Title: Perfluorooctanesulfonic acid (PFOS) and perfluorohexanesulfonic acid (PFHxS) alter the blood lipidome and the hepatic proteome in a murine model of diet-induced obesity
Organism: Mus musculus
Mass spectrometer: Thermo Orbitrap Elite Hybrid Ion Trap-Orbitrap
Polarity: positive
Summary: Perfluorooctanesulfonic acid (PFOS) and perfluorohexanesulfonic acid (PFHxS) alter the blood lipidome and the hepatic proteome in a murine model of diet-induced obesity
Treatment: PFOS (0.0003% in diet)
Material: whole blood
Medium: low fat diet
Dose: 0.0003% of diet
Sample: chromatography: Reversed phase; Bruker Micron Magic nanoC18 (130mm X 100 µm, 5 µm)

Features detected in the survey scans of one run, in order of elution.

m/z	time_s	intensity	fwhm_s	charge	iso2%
746.464	2314	1.9e3	33	-	-
355.533	2314	9.3e2	31	-	-
381.101	2318	1.3e4	27	-	-
397.042	2318	1.2e4	21	1	15
455.120	2318	1.2e4	57	1	-
810.598	2318	4.1e3	225	-	-
361.272	2318	2.6e3	16	-	-
524.273	2318	2.0e3	17	-	-
702.939	2318	1.8e3	63	2	-
526.328	2318	1.5e3	45	-	-
763.599	2318	9.0e2	68	-	-
354.346	2318	8.5e2	39	-	-
361.326	2320	9.7e2	51	-	-
399.308	2320	8.2e2	37	-	-
614.385	2321	1.6e3	90	-	-
400.005	2321	1.1e3	28	-	-
573.164	2321	8.3e2	17	-	-
705.210	2321	7.9e2	40	-	-
457.117	2325	1.9e3	76	-	-
453.104	2325	1.6e3	166	-	-
365.106	2325	9.8e2	62	-	-
566.320	2325	9.6e2	30	-	-
604.157	2325	9.3e2	45	-	-
812.671	2325	9.3e2	19	-	-
354.680	2325	8.9e2	25	-	-
533.042	2325	8.7e2	60	-	-
577.103	2325	8.6e2	18	-	-
639.087	2326	2.4e3	98	1	-
439.125	2326	2.0e3	101	-	-
355.333	2326	1.7e3	22	-	-
354.805	2326	1.7e3	112	-	-
610.183	2326	8.7e2	43	-	-
423.148	2331	1.0e3	43	-	-
745.190	2331	8.5e2	22	-	-
473.076	2334	7.2e3	79	-	-
494.323	2334	3.6e3	45	1	-
441.104	2334	2.3e3	195	-	-
499.145	2334	1.3e3	97	-	-
421.992	2334	9.9e2	52	-	-
463.302	2334	8.8e2	51	-	-
